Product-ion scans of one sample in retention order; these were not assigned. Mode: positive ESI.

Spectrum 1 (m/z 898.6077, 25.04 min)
107.0812: 23% | 120.0524: 21% | 133.0804: 57% | 134.0759: 22% | 262.2115: 23% | 273.2251: 32% | 292.2356: 100% | 293.2309: 36% | 344.1140: 24% | 381.3106: 20% | 410.1717: 19% | 601.2041: 20% | 652.1639: 24% | 729.1851: 21% | 882.5716: 95% | 883.5935: 58% | 883.8029: 20% | 898.6097: 58%

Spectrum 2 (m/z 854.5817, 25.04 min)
121.0602: 20% | 122.0689: 11% | 132.0830: 5% | 133.0916: 18% | 289.2372: 6% | 291.2294: 13% | 292.2338: 8% | 335.2110: 7% | 343.1294: 6% | 351.1219: 6% | 443.2724: 5% | 459.2556: 5% | 800.8824: 5% | 837.5573: 13% | 838.5582: 92% | 839.5616: 24% | 840.5724: 14% | 854.5814: 100%

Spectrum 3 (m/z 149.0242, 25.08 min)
93.0350: 27% | 121.0285: 100% | 121.2629: 11% | 121.4893: 3% | 121.6302: 8%

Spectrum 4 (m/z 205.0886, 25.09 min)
105.0709: 51% | 121.0308: 100% | 127.0478: 44% | 149.0230: 96%

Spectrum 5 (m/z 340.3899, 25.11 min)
301.1402: 26% | 302.1441: 2% | 340.3919: 100%

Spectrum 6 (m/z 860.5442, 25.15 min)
96.0368: 18% | 105.0804: 19% | 280.1599: 15% | 285.0048: 19% | 292.0502: 19% | 301.1189: 20% | 339.2134: 16% | 359.2244: 20% | 405.2171: 18% | 419.2407: 19% | 429.2365: 16% | 451.1284: 16% | 504.2136: 15% | 525.3030: 19% | 568.3864: 15% | 583.1875: 15% | 846.5673: 20% | 860.5361: 100%

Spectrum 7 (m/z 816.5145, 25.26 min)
112.0870: 5% | 298.2314: 6% | 307.2475: 7% | 316.1182: 5% | 317.0272: 6% | 350.1096: 6% | 385.3316: 6% | 413.2726: 6% | 417.1844: 5% | 443.1739: 5% | 479.2577: 6% | 480.2477: 6% | 569.8073: 6% | 661.9636: 6% | 730.4136: 8% | 731.4158: 6% | 799.9428: 6% | 816.5191: 100%

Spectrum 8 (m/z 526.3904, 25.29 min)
95.0802: 15% | 97.0631: 13% | 130.0368: 41% | 131.0943: 10% | 133.0863: 29% | 228.2032: 11% | 287.2591: 13% | 327.2003: 21% | 328.2162: 11% | 339.2819: 16% | 341.1827: 12% | 355.2648: 33% | 356.2864: 25% | 360.2753: 11% | 509.3712: 100% | 510.3818: 20% | 511.3760: 12% | 526.3873: 32%

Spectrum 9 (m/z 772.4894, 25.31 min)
100.0829: 2% | 101.0581: 16% | 270.0659: 2% | 309.0612: 2% | 322.1026: 2% | 366.2626: 2% | 415.2441: 2% | 429.2868: 2% | 479.2915: 3% | 492.2381: 2% | 502.0427: 2% | 524.2767: 2% | 685.3623: 3% | 686.3777: 6% | 687.3893: 3% | 723.8491: 2% | 757.5324: 5% | 772.4871: 100%

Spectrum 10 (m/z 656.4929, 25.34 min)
91.0558: 3% | 99.0778: 4% | 130.0399: 12% | 157.1224: 6% | 158.1332: 5% | 273.2009: 5% | 291.2203: 8% | 308.2212: 3% | 321.1388: 6% | 331.2447: 5% | 343.1298: 16% | 349.2535: 4% | 359.1026: 5% | 425.3042: 3% | 639.4717: 27% | 640.4628: 10% | 641.4665: 4% | 656.4974: 100%

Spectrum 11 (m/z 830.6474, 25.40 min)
289.2103: 4% | 290.2242: 3% | 321.2625: 4% | 322.2596: 4% | 339.2652: 9% | 371.2936: 100% | 372.2961: 67% | 373.3001: 9% | 389.3051: 38% | 390.3057: 25% | 391.3064: 5% | 407.3160: 40% | 408.3170: 26% | 424.3403: 56% | 425.3420: 36% | 426.3388: 7% | 427.2427: 7% | 429.3014: 12%

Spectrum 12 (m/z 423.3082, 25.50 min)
95.0892: 1% | 105.0681: 2% | 107.0866: 1% | 136.0290: 1% | 239.1333: 1% | 277.2237: 1% | 297.2213: 1% | 321.2632: 2% | 339.2703: 2% | 359.2597: 2% | 371.1015: 1% | 371.2903: 16% | 372.3012: 5% | 387.2462: 3% | 407.3214: 2% | 410.1863: 1% | 421.3051: 2% | 423.3071: 100%

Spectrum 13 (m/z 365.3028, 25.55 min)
95.0754: 35% | 100.0708: 36% | 109.0647: 44% | 211.2037: 31% | 263.1632: 38% | 275.2424: 34% | 284.1941: 25% | 285.2532: 47% | 288.1390: 39% | 295.2298: 100% | 296.2298: 32% | 303.2318: 20% | 323.2466: 28% | 324.3498: 27% | 331.1895: 37% | 344.9607: 26% | 350.3005: 35% | 363.2356: 46%

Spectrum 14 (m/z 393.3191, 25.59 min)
91.0548: 59% | 105.0663: 49% | 107.0809: 63% | 109.0177: 69% | 109.0858: 100% | 120.0821: 64% | 139.1118: 54% | 303.0796: 55% | 312.2361: 53% | 321.2481: 82% | 332.2865: 53% | 333.2117: 64% | 341.2382: 47% | 341.3204: 47% | 351.0593: 46% | 361.2302: 50% | 364.2651: 55% | 377.3073: 92%

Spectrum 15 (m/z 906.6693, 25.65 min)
299.2596: 100% | 308.0015: 25% | 311.2380: 35% | 325.2781: 44% | 359.0878: 33% | 396.1815: 27% | 412.2786: 30% | 423.3135: 63% | 424.2863: 27% | 461.1627: 24% | 467.3402: 26% | 509.2865: 30% | 533.2639: 24% | 605.3666: 26% | 681.4536: 28% | 880.8939: 30% | 890.6162: 37% | 891.6390: 75%

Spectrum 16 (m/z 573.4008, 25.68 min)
121.0608: 14% | 149.0237: 12% | 279.1507: 11% | 280.1790: 10% | 291.2271: 78% | 297.2381: 36% | 301.1529: 18% | 305.2471: 11% | 317.2340: 10% | 335.2556: 10% | 363.2597: 14% | 377.2082: 10% | 421.2573: 10% | 424.2996: 10% | 479.3843: 43% | 503.3263: 10% | 541.3478: 10% | 571.3434: 100%

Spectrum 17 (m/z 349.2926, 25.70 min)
93.0655: 100% | 97.0927: 51% | 107.0892: 45% | 117.0877: 30% | 123.1082: 34% | 149.1357: 49% | 205.9811: 44% | 263.2388: 92% | 268.1904: 36% | 281.2391: 98% | 282.2464: 45% | 297.7021: 37% | 299.2692: 35% | 303.2534: 31% | 305.7849: 35% | 313.1847: 32% | 330.2339: 38% | 333.2869: 44%

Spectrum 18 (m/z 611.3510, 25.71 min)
91.0467: 1% | 119.0878: 1% | 125.0548: 1% | 135.1150: 1% | 293.1908: 1% | 301.1412: 1% | 313.2524: 1% | 331.2245: 2% | 332.2750: 1% | 354.1411: 1% | 366.2752: 1% | 405.2296: 1% | 414.0045: 1% | 579.5540: 1% | 596.4662: 1% | 608.7974: 1% | 609.3431: 4% | 611.3535: 100%

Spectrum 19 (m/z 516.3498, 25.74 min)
103.0348: 40% | 105.0695: 12% | 121.0608: 9% | 131.0708: 6% | 147.1109: 6% | 271.1674: 9% | 275.2318: 7% | 291.2239: 34% | 292.2380: 7% | 309.1610: 13% | 328.1941: 6% | 344.2680: 10% | 373.1818: 100% | 374.1903: 25% | 375.2408: 9% | 499.3419: 11% | 500.4206: 6% | 516.3560: 23%

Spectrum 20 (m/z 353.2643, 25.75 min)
95.0458: 6% | 97.0577: 5% | 100.0731: 9% | 105.0631: 4% | 123.0435: 5% | 175.1592: 5% | 270.2207: 5% | 275.1362: 5% | 285.0603: 7% | 301.2833: 8% | 305.8409: 4% | 311.1638: 8% | 312.1191: 5% | 319.2199: 7% | 320.2516: 5% | 329.3157: 5% | 351.2822: 8% | 353.2610: 100%

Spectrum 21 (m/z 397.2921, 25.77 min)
91.0472: 62% | 98.0905: 100% | 100.0818: 57% | 103.0508: 56% | 107.0883: 62% | 113.0919: 69% | 118.0787: 62% | 120.0626: 62% | 125.0949: 72% | 126.0400: 75% | 131.0817: 60% | 174.8076: 58% | 233.1502: 67% | 268.2506: 57% | 271.1431: 58% | 299.2660: 60% | 359.2148: 69% | 397.2937: 94%

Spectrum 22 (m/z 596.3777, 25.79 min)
171.0597: 2% | 301.1428: 3% | 303.1440: 2% | 319.2225: 2% | 321.2402: 4% | 322.2438: 2% | 331.1776: 4% | 347.1713: 2% | 449.2641: 2% | 509.2687: 9% | 510.2726: 6% | 523.2882: 2% | 576.4052: 9% | 577.4027: 3% | 593.2797: 2% | 593.4283: 6% | 594.4344: 4% | 596.3823: 100%

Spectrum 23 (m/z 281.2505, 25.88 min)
98.9556: 6% | 107.0697: 5% | 109.1037: 28% | 121.0252: 44% | 121.1371: 5% | 123.1360: 22% | 137.1609: 20% | 149.0213: 100% | 149.1860: 6% | 150.0269: 29% | 171.7925: 6%

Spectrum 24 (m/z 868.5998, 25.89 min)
95.0853: 48% | 113.0490: 44% | 113.0999: 72% | 115.0765: 55% | 125.1026: 62% | 133.0810: 62% | 209.0123: 62% | 262.2222: 56% | 300.8906: 50% | 423.2747: 50% | 456.8089: 48% | 465.2831: 66% | 475.0361: 45% | 495.2485: 60% | 551.3844: 100% | 554.2650: 50% | 572.3240: 52% | 853.7043: 47%

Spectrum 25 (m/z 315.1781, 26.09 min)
91.0506: 65% | 92.0228: 19% | 92.9810: 10% | 95.0852: 40% | 107.0610: 35% | 110.0550: 18% | 123.0514: 46% | 242.0468: 39% | 277.7954: 16% | 278.3222: 11% | 278.8398: 19% | 279.2229: 40% | 284.1080: 100% | 298.2549: 42% | 302.2312: 8% | 312.9297: 6% | 313.2277: 33%

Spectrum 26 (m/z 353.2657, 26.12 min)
94.9688: 20% | 103.0501: 32% | 121.0624: 100% | 266.1786: 27% | 266.2740: 22% | 270.0286: 30% | 291.2125: 24% | 301.1529: 33% | 301.3003: 42% | 302.2195: 34% | 305.1205: 23% | 317.2373: 36% | 319.3002: 94% | 324.3272: 14% | 334.2397: 34% | 336.3213: 47% | 350.6703: 16% | 351.2495: 39%

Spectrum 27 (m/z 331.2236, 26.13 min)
91.0516: 2% | 95.0819: 6% | 102.0543: 3% | 107.0661: 5% | 109.0470: 4% | 254.8659: 3% | 255.7263: 3% | 276.2773: 3% | 279.2729: 5% | 283.2675: 4% | 293.7911: 2% | 294.2642: 2% | 308.9150: 4% | 312.2780: 15% | 313.1790: 2% | 313.2791: 11% | 316.2899: 3% | 331.2197: 100%

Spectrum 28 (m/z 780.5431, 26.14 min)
147.0881: 2% | 261.2284: 3% | 291.2188: 2% | 305.2393: 2% | 317.2672: 2% | 352.2720: 2% | 375.2567: 2% | 418.7139: 2% | 441.3008: 2% | 467.3947: 2% | 607.3773: 2% | 623.3717: 3% | 688.0280: 2% | 746.5085: 2% | 763.5176: 13% | 764.5157: 8% | 765.5029: 6% | 780.5425: 100%

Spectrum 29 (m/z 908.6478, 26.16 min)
95.0786: 59% | 107.0793: 73% | 139.0912: 67% | 288.1926: 61% | 305.3248: 94% | 343.1436: 79% | 356.2747: 62% | 379.0732: 61% | 402.3322: 62% | 429.2325: 73% | 484.7882: 82% | 585.4106: 61% | 663.2363: 56% | 769.5278: 65% | 875.4444: 55% | 892.5743: 94% | 893.6137: 100% | 895.6042: 82%

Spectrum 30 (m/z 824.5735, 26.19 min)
99.0457: 5% | 117.0946: 6% | 261.2347: 7% | 264.7039: 5% | 291.2403: 5% | 299.2022: 9% | 305.2453: 7% | 315.3069: 5% | 423.3526: 5% | 424.3079: 10% | 483.0511: 6% | 580.3670: 5% | 737.4357: 7% | 807.5480: 16% | 808.5475: 29% | 809.5367: 8% | 809.7713: 5% | 824.5635: 100%

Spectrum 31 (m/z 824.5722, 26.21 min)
121.0635: 5% | 261.2208: 10% | 310.1831: 4% | 343.1316: 7% | 354.2339: 5% | 375.2660: 4% | 423.3135: 5% | 424.2938: 6% | 427.4661: 4% | 441.4537: 4% | 523.1102: 4% | 531.2551: 4% | 665.5524: 4% | 729.3914: 4% | 807.5408: 7% | 808.5511: 24% | 809.5238: 6% | 824.5652: 100%

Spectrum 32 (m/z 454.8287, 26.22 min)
98.0025: 4% | 103.0539: 4% | 105.0649: 5% | 107.0605: 6% | 116.0618: 4% | 121.0683: 12% | 163.1103: 4% | 291.2282: 19% | 315.1841: 100% | 321.2199: 4% | 335.2460: 6% | 380.1728: 4% | 413.3178: 6% | 437.3432: 5% | 438.3822: 5% | 441.3261: 27% | 452.3400: 7% | 453.3119: 6%

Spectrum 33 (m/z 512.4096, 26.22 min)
111.0566: 27% | 119.0804: 27% | 133.0822: 28% | 271.1612: 28% | 273.2336: 100% | 274.2412: 31% | 279.1856: 31% | 291.2255: 75% | 337.2142: 35% | 343.1397: 33% | 359.2131: 42% | 386.2646: 26% | 397.2975: 33% | 408.3069: 37% | 450.3363: 30% | 479.2975: 44% | 495.3961: 39% | 496.3767: 27%

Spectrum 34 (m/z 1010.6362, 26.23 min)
283.2888: 26% | 326.1937: 27% | 343.1320: 100% | 344.1586: 27% | 359.1014: 25% | 457.2858: 29% | 458.2948: 27% | 461.3215: 23% | 503.1421: 22% | 507.5326: 22% | 520.1638: 26% | 526.4996: 23% | 528.3597: 22% | 667.4160: 29% | 691.3619: 55% | 947.2876: 23% | 992.6499: 32% | 1010.6229: 71%

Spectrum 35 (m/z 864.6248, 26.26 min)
90.0599: 42% | 270.0314: 41% | 271.0234: 53% | 275.1957: 48% | 294.0345: 39% | 305.2369: 41% | 316.1652: 44% | 343.1444: 100% | 385.0453: 39% | 386.2734: 43% | 412.2604: 45% | 469.1923: 46% | 475.3836: 49% | 487.2720: 38% | 812.6064: 44% | 848.5930: 44% | 851.5500: 63% | 864.6124: 47%

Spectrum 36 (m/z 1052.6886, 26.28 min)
328.1841: 23% | 342.1989: 15% | 343.1334: 7% | 368.2480: 23% | 369.2908: 8% | 396.2626: 7% | 423.2850: 7% | 441.2797: 18% | 442.2750: 8% | 463.3136: 11% | 481.3344: 18% | 499.3287: 8% | 525.3027: 7% | 594.4203: 10% | 685.4461: 20% | 709.4055: 7% | 1018.6401: 12% | 1052.6843: 100%

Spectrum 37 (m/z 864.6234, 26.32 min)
261.2119: 25% | 270.0396: 41% | 295.2302: 22% | 301.2802: 37% | 302.0934: 22% | 302.9705: 28% | 309.1886: 21% | 311.2828: 26% | 343.1267: 31% | 394.2761: 22% | 424.2823: 25% | 493.4265: 27% | 540.4351: 53% | 557.2350: 22% | 567.2855: 23% | 568.4573: 24% | 848.5989: 100% | 849.6159: 64%

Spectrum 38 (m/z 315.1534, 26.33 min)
105.0511: 59% | 107.0962: 26% | 109.1028: 42% | 111.1107: 64% | 136.0481: 25% | 160.1201: 24% | 269.2267: 32% | 270.0965: 30% | 279.2207: 98% | 280.2325: 28% | 284.1056: 52% | 297.2365: 55% | 298.2364: 35% | 299.2578: 100% | 302.1740: 37% | 312.2341: 37% | 313.2363: 41% | 313.3650: 24%

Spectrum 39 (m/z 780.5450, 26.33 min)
121.0576: 2% | 133.0832: 2% | 155.0867: 1% | 261.2247: 5% | 262.2399: 2% | 305.2485: 5% | 307.2565: 1% | 328.7484: 1% | 342.7715: 1% | 349.2721: 3% | 391.2815: 2% | 428.2820: 1% | 658.4815: 2% | 763.5251: 15% | 764.5159: 9% | 764.7137: 1% | 765.5126: 2% | 780.5455: 100%

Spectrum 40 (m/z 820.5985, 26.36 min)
89.0563: 4% | 133.0845: 8% | 192.1794: 3% | 261.2350: 6% | 303.2010: 6% | 310.2130: 4% | 311.2296: 3% | 349.2610: 3% | 375.2641: 4% | 423.3050: 10% | 427.3003: 3% | 486.2659: 4% | 787.4598: 4% | 803.5717: 13% | 804.5810: 19% | 805.5784: 10% | 807.5305: 13% | 820.6014: 100%

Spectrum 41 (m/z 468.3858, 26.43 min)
97.0985: 36% | 105.0723: 42% | 125.1319: 41% | 131.1015: 37% | 269.1986: 43% | 305.2078: 36% | 323.1604: 40% | 332.2420: 44% | 356.3513: 45% | 362.0360: 37% | 391.4146: 46% | 393.3137: 63% | 399.1765: 40% | 451.3788: 92% | 452.3572: 100% | 465.2486: 36% | 466.3374: 48% | 466.4827: 48%

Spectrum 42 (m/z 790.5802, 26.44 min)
103.0412: 8% | 111.0755: 6% | 121.0268: 5% | 292.1898: 5% | 331.2626: 6% | 392.2101: 6% | 423.3044: 7% | 494.7434: 6% | 543.3758: 7% | 582.9081: 6% | 600.4663: 5% | 638.5423: 5% | 658.3902: 7% | 690.5249: 5% | 773.5424: 12% | 774.5718: 18% | 775.5650: 5% | 790.5800: 100%

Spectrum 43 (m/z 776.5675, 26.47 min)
117.0876: 3% | 133.0792: 3% | 287.2262: 2% | 301.2822: 2% | 309.2007: 3% | 327.2007: 2% | 345.2936: 2% | 351.3176: 2% | 375.2350: 2% | 397.2614: 2% | 407.3189: 2% | 423.2906: 4% | 547.3433: 2% | 759.5410: 20% | 760.5415: 17% | 761.5553: 5% | 763.5189: 11% | 776.5712: 100%

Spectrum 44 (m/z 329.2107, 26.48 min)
96.0490: 12% | 98.0559: 13% | 105.0674: 14% | 109.1169: 10% | 117.0728: 33% | 120.0611: 10% | 128.0988: 13% | 129.0640: 21% | 131.0814: 22% | 159.1194: 11% | 269.1874: 100% | 270.2224: 15% | 283.1979: 10% | 294.2741: 10% | 295.0739: 10% | 324.0833: 10% | 327.2336: 97% | 327.3566: 13%

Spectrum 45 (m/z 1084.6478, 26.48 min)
105.0678: 82% | 133.0847: 18% | 292.1177: 7% | 327.1760: 11% | 328.2007: 8% | 329.1883: 17% | 371.2006: 8% | 373.2115: 11% | 374.2172: 9% | 443.3410: 7% | 488.4225: 7% | 501.2732: 7% | 578.3413: 6% | 580.2318: 7% | 630.4168: 7% | 990.6075: 7% | 1070.6439: 6% | 1084.6595: 100%

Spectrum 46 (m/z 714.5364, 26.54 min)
95.0843: 2% | 115.0794: 4% | 117.0886: 3% | 157.1246: 4% | 273.2094: 3% | 291.2187: 4% | 331.2503: 4% | 373.3233: 2% | 385.2402: 5% | 425.3038: 5% | 447.3531: 3% | 523.4097: 2% | 575.4737: 2% | 577.5122: 5% | 697.5077: 16% | 698.5103: 9% | 712.4403: 8% | 714.5338: 100%

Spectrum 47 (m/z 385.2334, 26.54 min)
99.0674: 7% | 120.0912: 7% | 126.0352: 18% | 265.2359: 7% | 274.1713: 6% | 277.2144: 13% | 295.2272: 10% | 309.2897: 8% | 324.3560: 9% | 334.2895: 8% | 343.1280: 22% | 345.2175: 7% | 365.3405: 7% | 366.2426: 18% | 369.1320: 12% | 369.3301: 9% | 383.2506: 10% | 385.2379: 100%

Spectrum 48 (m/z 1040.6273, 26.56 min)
102.0618: 5% | 103.0554: 5% | 105.0687: 70% | 106.0686: 8% | 133.0858: 8% | 147.0826: 6% | 328.1839: 5% | 329.1831: 19% | 356.2357: 21% | 357.2646: 5% | 413.2706: 7% | 681.4854: 5% | 682.4602: 6% | 685.4485: 13% | 686.4587: 10% | 1024.6128: 6% | 1038.6573: 5% | 1040.6417: 100%

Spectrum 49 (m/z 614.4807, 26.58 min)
105.0645: 7% | 134.0982: 7% | 265.1619: 8% | 301.1386: 9% | 315.2922: 7% | 316.1086: 13% | 321.2337: 21% | 322.2426: 8% | 334.2705: 10% | 415.2474: 28% | 416.2644: 10% | 423.3027: 10% | 579.5322: 9% | 597.4560: 100% | 598.4633: 34% | 599.4550: 8% | 612.3611: 9% | 614.4752: 67%

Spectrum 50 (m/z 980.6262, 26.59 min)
295.2297: 20% | 296.1870: 28% | 297.1893: 22% | 342.2133: 39% | 343.1249: 39% | 385.2452: 30% | 409.2653: 32% | 410.2645: 20% | 428.3238: 24% | 442.2708: 38% | 466.1126: 23% | 540.3611: 23% | 659.5292: 22% | 663.2953: 25% | 667.4506: 19% | 685.4747: 19% | 964.7288: 19% | 980.6214: 100%

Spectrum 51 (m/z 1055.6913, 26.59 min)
326.2449: 13% | 328.2053: 15% | 356.2436: 80% | 357.2542: 16% | 441.2742: 29% | 469.3221: 83% | 470.3326: 13% | 582.4107: 28% | 583.4188: 13% | 681.4760: 23% | 682.4785: 13% | 685.4471: 79% | 686.4545: 18% | 1038.6632: 55% | 1039.6726: 26% | 1040.6833: 100% | 1041.6816: 43% | 1042.6821: 11%

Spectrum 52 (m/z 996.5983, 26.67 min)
105.0671: 56% | 106.0689: 12% | 133.0834: 21% | 137.1292: 8% | 277.1489: 8% | 321.2479: 8% | 327.1669: 15% | 329.1939: 24% | 330.1886: 8% | 395.1585: 8% | 423.2935: 11% | 427.1963: 8% | 433.2367: 8% | 477.3469: 10% | 551.3613: 12% | 599.3724: 8% | 981.6044: 20% | 996.6084: 100%

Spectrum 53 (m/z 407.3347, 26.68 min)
125.1251: 75% | 268.8397: 62% | 270.0248: 75% | 282.2223: 73% | 285.0249: 59% | 286.0121: 57% | 293.2153: 95% | 296.2256: 77% | 299.0667: 66% | 334.3094: 66% | 352.3465: 73% | 357.0740: 86% | 364.3247: 79% | 367.1880: 86% | 372.2459: 61% | 376.1989: 77% | 388.3682: 80% | 405.2212: 100%

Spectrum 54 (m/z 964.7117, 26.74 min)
96.0850: 15% | 111.0773: 14% | 347.2527: 14% | 404.2972: 23% | 440.2515: 14% | 454.3247: 15% | 465.3383: 19% | 568.2431: 15% | 575.2590: 22% | 648.3878: 15% | 691.3831: 14% | 694.4908: 16% | 694.6214: 15% | 739.0457: 17% | 759.4256: 17% | 948.6813: 16% | 949.6269: 16% | 964.7149: 100%

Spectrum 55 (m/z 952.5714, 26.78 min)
105.0705: 100% | 107.0161: 51% | 133.0983: 53% | 292.0610: 59% | 315.1801: 72% | 331.1974: 46% | 343.1318: 55% | 349.1959: 71% | 401.0964: 47% | 414.2152: 64% | 434.4508: 51% | 440.1376: 62% | 556.3558: 51% | 594.4648: 57% | 630.4122: 45% | 650.4115: 46% | 736.4486: 47% | 936.5696: 87%

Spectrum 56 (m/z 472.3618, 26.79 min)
91.0490: 7% | 105.0647: 5% | 107.0794: 5% | 271.1664: 9% | 285.2241: 5% | 291.2341: 14% | 305.2563: 6% | 306.2529: 5% | 311.1956: 7% | 315.1781: 100% | 316.1815: 17% | 329.1906: 5% | 382.2937: 6% | 452.4436: 28% | 453.4472: 20% | 455.3305: 28% | 470.3277: 5% | 470.4577: 7%

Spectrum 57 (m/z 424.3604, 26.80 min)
95.0453: 28% | 97.0850: 26% | 107.0924: 26% | 109.0956: 28% | 128.0548: 29% | 133.0811: 100% | 191.1272: 29% | 273.2540: 94% | 281.1243: 30% | 285.1688: 27% | 331.2719: 76% | 333.3910: 28% | 355.2525: 59% | 365.1896: 73% | 372.3336: 26% | 406.3233: 43% | 407.3289: 97% | 422.7712: 43%

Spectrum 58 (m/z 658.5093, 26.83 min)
104.0779: 5% | 130.0410: 4% | 133.0839: 5% | 273.2315: 4% | 310.1597: 4% | 315.1771: 4% | 315.2960: 8% | 379.3130: 4% | 409.3427: 6% | 449.3437: 7% | 459.2704: 9% | 460.2823: 6% | 467.3420: 12% | 525.3796: 4% | 641.4891: 61% | 642.4869: 24% | 656.4670: 9% | 658.5099: 100%

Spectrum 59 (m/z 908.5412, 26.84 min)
211.2430: 41% | 303.2025: 56% | 305.2315: 48% | 309.2794: 47% | 327.2921: 39% | 330.1931: 57% | 376.3188: 41% | 444.0810: 49% | 446.0984: 45% | 467.2964: 50% | 486.3690: 42% | 489.3526: 39% | 555.0797: 40% | 558.1615: 48% | 664.1123: 71% | 790.1475: 43% | 892.5477: 51% | 893.5215: 100%

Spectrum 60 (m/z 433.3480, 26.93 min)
176.0910: 46% | 272.2220: 52% | 291.2014: 88% | 297.2885: 45% | 300.1947: 44% | 301.2842: 44% | 323.2466: 58% | 324.2512: 58% | 330.2031: 44% | 376.3163: 47% | 383.3308: 44% | 388.2560: 49% | 391.1886: 47% | 413.3363: 44% | 414.3327: 100% | 415.2415: 96% | 415.3396: 71% | 431.2534: 73%

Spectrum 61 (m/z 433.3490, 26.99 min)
99.0451: 32% | 107.0805: 26% | 109.0994: 31% | 125.0976: 34% | 131.0586: 28% | 285.2269: 31% | 286.2383: 26% | 290.1995: 33% | 291.2017: 35% | 312.1956: 26% | 323.2595: 100% | 354.1009: 30% | 378.3253: 27% | 399.2782: 63% | 399.9634: 32% | 401.3680: 30% | 415.2874: 30% | 431.2762: 90%

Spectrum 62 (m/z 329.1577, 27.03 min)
110.9673: 14% | 112.0827: 33% | 121.8350: 12% | 126.0331: 31% | 129.0146: 52% | 159.9828: 17% | 264.1615: 17% | 270.0253: 20% | 283.0436: 17% | 284.1709: 19% | 286.0555: 26% | 287.2950: 12% | 303.0717: 28% | 308.9781: 11% | 310.2660: 34% | 312.3001: 22% | 327.0139: 9% | 327.2268: 100%

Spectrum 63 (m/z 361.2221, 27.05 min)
97.0673: 14% | 102.0513: 100% | 103.0584: 21% | 105.0359: 19% | 109.1074: 20% | 111.0131: 27% | 120.0667: 48% | 128.9978: 20% | 258.2037: 16% | 274.2507: 15% | 278.2105: 23% | 292.2839: 20% | 301.1478: 17% | 302.1424: 22% | 308.2885: 18% | 331.2429: 17% | 341.1651: 18% | 341.2673: 12%

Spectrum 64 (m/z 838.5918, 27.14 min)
107.0758: 15% | 120.0766: 16% | 279.1550: 17% | 301.2392: 15% | 305.2449: 26% | 353.2159: 15% | 379.3523: 17% | 403.1545: 15% | 437.3117: 21% | 440.1128: 21% | 456.9794: 16% | 490.3506: 16% | 511.3460: 18% | 518.3346: 18% | 530.8034: 18% | 573.4736: 15% | 823.6208: 19% | 838.5880: 100%

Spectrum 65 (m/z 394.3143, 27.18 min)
87.0375: 33% | 95.0460: 15% | 103.0693: 13% | 105.0680: 14% | 119.0769: 12% | 146.0284: 16% | 241.2281: 18% | 307.2329: 20% | 319.1509: 15% | 321.2505: 15% | 335.2714: 17% | 336.3396: 14% | 337.2690: 12% | 353.2308: 13% | 359.2751: 70% | 377.3179: 100% | 378.3126: 22% | 392.2536: 20%

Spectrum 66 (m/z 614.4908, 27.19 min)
95.0847: 6% | 273.2407: 18% | 315.2907: 8% | 317.2621: 7% | 323.2089: 9% | 325.2277: 8% | 399.3513: 6% | 415.2462: 20% | 421.3314: 6% | 423.3150: 8% | 463.3648: 16% | 580.5294: 6% | 596.4570: 6% | 597.4570: 61% | 598.4650: 21% | 599.4917: 7% | 612.5203: 21% | 614.4858: 100%

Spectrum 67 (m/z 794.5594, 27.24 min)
107.9626: 4% | 291.2466: 4% | 307.2468: 5% | 309.1700: 5% | 334.2574: 8% | 357.1402: 7% | 415.8121: 4% | 422.2886: 6% | 423.3191: 5% | 425.2099: 10% | 458.3348: 4% | 545.0270: 5% | 643.4281: 5% | 701.4874: 7% | 702.4885: 12% | 777.5399: 13% | 778.5497: 4% | 794.5550: 100%

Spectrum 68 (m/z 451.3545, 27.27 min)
95.0838: 29% | 105.0358: 23% | 107.0813: 53% | 131.0805: 15% | 256.0787: 16% | 277.2068: 20% | 290.3285: 26% | 299.2518: 35% | 336.1628: 19% | 344.3388: 18% | 371.1494: 15% | 382.4129: 17% | 411.2667: 21% | 416.3148: 18% | 434.1857: 16% | 434.3707: 15% | 449.2685: 100% | 449.4882: 15%

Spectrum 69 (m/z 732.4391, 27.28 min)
105.0683: 93% | 115.0706: 12% | 131.0756: 16% | 283.2645: 12% | 329.1810: 15% | 485.3200: 12% | 507.2956: 33% | 611.3479: 71% | 612.3558: 30% | 613.3776: 11% | 615.4563: 21% | 633.4513: 100% | 634.4546: 36% | 635.4556: 12% | 715.4299: 51% | 716.4226: 19% | 730.5612: 18% | 732.4391: 75%

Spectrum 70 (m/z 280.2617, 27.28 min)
95.0833: 23% | 105.0583: 15% | 108.9868: 12% | 109.0931: 23% | 121.0406: 100% | 122.0308: 22% | 123.0536: 10% | 123.1151: 18% | 128.8306: 9% | 149.0233: 93% | 175.0389: 4% | 220.7481: 4% | 263.2439: 15% | 263.8885: 6% | 264.2207: 20% | 278.2198: 11%

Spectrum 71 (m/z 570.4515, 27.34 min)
110.0718: 20% | 130.0523: 21% | 273.2392: 25% | 287.2302: 15% | 321.1356: 17% | 357.1503: 28% | 371.2261: 46% | 372.2348: 33% | 379.2973: 14% | 421.2655: 15% | 533.3633: 14% | 553.4336: 91% | 553.6382: 13% | 554.4306: 54% | 555.4586: 14% | 568.3576: 16% | 568.5623: 17% | 570.4565: 100%

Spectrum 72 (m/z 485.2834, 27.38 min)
105.0690: 3% | 133.0955: 11% | 283.1671: 10% | 448.4496: 12% | 465.3735: 5% | 466.1713: 4% | 466.4605: 100% | 467.4612: 36% | 468.4636: 10% | 482.5258: 4% | 483.2971: 4%

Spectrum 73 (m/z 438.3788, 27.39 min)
97.0540: 11% | 103.0342: 17% | 120.0518: 9% | 121.0978: 10% | 123.1243: 11% | 133.0831: 30% | 255.0854: 11% | 315.2257: 9% | 319.2084: 9% | 324.0947: 35% | 327.8483: 12% | 393.2100: 9% | 403.2945: 13% | 421.3517: 100% | 422.3476: 19% | 423.3347: 14% | 436.2832: 10% | 436.4724: 10%

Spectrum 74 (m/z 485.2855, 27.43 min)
91.0498: 3% | 95.0776: 4% | 105.0609: 4% | 133.1036: 3% | 149.0880: 5% | 283.1798: 7% | 284.1721: 4% | 341.2545: 3% | 448.4444: 4% | 466.4608: 100% | 467.4623: 48% | 468.4655: 6% | 483.3579: 4%

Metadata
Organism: Bacillus axarquiensis
Acquired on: micrOTOF-Q II
Preparation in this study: Cultures in A1 liquid medium extracted with ethyl acetate; reverse phase C18 LC-MS on micrOTOF-Q II, electrospray positive mode.
Insecticidal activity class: C
Medium: A1 liquid medium
Method: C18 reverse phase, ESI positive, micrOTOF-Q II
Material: bacterial culture extract
Extract: ethyl acetate
Title: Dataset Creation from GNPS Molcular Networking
